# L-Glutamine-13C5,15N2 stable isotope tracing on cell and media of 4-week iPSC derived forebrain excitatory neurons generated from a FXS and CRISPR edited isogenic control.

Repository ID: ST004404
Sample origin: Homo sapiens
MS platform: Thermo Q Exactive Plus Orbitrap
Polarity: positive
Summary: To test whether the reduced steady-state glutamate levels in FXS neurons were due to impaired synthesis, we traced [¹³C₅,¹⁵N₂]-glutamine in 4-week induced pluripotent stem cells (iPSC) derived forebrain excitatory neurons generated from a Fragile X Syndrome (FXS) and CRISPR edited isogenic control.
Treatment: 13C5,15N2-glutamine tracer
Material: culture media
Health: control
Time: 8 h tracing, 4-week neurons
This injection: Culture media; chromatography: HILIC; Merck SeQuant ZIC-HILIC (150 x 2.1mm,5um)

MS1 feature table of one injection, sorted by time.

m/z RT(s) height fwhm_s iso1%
87.056 472 3.2e5 17 -
469.198 472 3.1e5 11 -
129.066 473 3.7e5 21 -
445.163 475 4.4e5 13 -
131.082 475 3.9e5 18 -
97.042 475 2.4e5 18 -
259.108 476 7.0e5 21 -
125.000 476 6.5e5 11 -
154.074 476 4.7e5 7 -
169.058 476 4.0e5 17 -
126.055 477 6.3e5 36 -
115.088 477 5.3e5 6 -
180.103 477 5.3e5 18 -
542.068 477 3.5e5 30 -
144.982 479 7.4e5 58 -
329.137 479 4.5e5 10 -
217.130 479 4.0e5 18 -
89.108 479 3.2e5 24 -
224.112 479 2.4e5 13 -
252.144 479 2.3e5 27 -
102.067 479 2.2e5 13 -
370.052 479 2.1e5 8 -
198.124 479 2.0e5 17 -
151.077 480 4.2e5 21 -
175.072 480 3.4e5 14 -
198.051 482 6.3e5 23 -
150.074 482 5.5e5 23 -
152.087 482 4.6e5 20 -
126.022 482 4.3e5 11 -
375.196 482 3.6e5 24 -
96.045 482 3.2e5 11 -
154.067 482 2.8e5 21 -
136.087 482 2.8e5 7 -
90.063 482 2.5e5 11 -
261.144 482 2.3e5 21 -
176.087 483 5.8e5 23 -
115.088 483 4.3e5 18 -
154.025 483 3.7e5 18 -
136.012 483 3.6e5 18 -
175.066 483 2.8e5 14 -
73.790 483 2.7e5 11 -
129.067 483 2.6e5 24 -
307.167 483 2.5e5 14 -
111.057 483 2.2e5 18 -
102.068 483 2.1e5 13 -
244.166 483 2.0e5 17 -
194.103 483 1.4e5 13 -
178.087 483 1.2e5 7 -
178.094 484 6.5e5 18 -
134.064 484 4.4e5 16 -
87.056 484 2.5e5 62 -
272.172 484 2.5e5 21 -
111.044 484 2.3e5 21 -
381.079 484 1.9e5 16 -
229.118 484 1.7e5 11 -
367.150 484 1.3e5 13 -
133.054 486 6.2e5 31 -
154.107 486 5.1e5 11 -
154.070 486 4.8e5 16 -
136.080 486 4.8e5 17 -
136.115 486 3.5e5 17 -
89.064 486 2.1e5 8 -
137.065 486 1.3e5 14 -
89.083 486 1.2e5 6 -
154.149 487 3.3e5 18 -
189.123 487 3.1e5 14 -
82.052 487 2.8e5 17 -
92.017 487 1.8e5 7 -
90.063 487 1.7e5 10 -
124.040 487 1.3e5 17 -
304.162 487 1.3e5 16 -
428.037 487 1.1e5 10 -
98.079 487 9.7e4 10 -
136.071 489 6.6e5 7 -
70.066 489 5.4e5 323 -
89.042 489 4.4e5 20 -
136.054 489 4.1e5 18 -
148.124 489 3.0e5 6 -
128.082 489 3.0e5 25 -
162.113 489 2.0e5 23 -
214.099 489 1.6e5 16 -
108.056 489 1.5e5 17 -
168.138 489 1.2e5 20 -
101.071 490 6.9e5 44 -
172.073 490 3.8e5 23 -
109.094 490 1.6e5 17 -
91.030 490 1.5e5 10 -
127.052 490 1.4e5 13 -
99.057 490 8.9e4 14 -
150.067 492 7.0e5 8 -
137.082 492 3.9e5 81 -
136.073 492 2.7e5 10 -
151.098 492 2.5e5 11 -
210.196 492 2.5e5 30 -
131.086 492 1.6e5 27 -
146.121 492 1.5e5 7 -
239.149 492 1.4e5 8 -
143.154 492 1.3e5 16 -
111.056 493 5.9e5 64 -
346.047 493 5.7e5 24 -
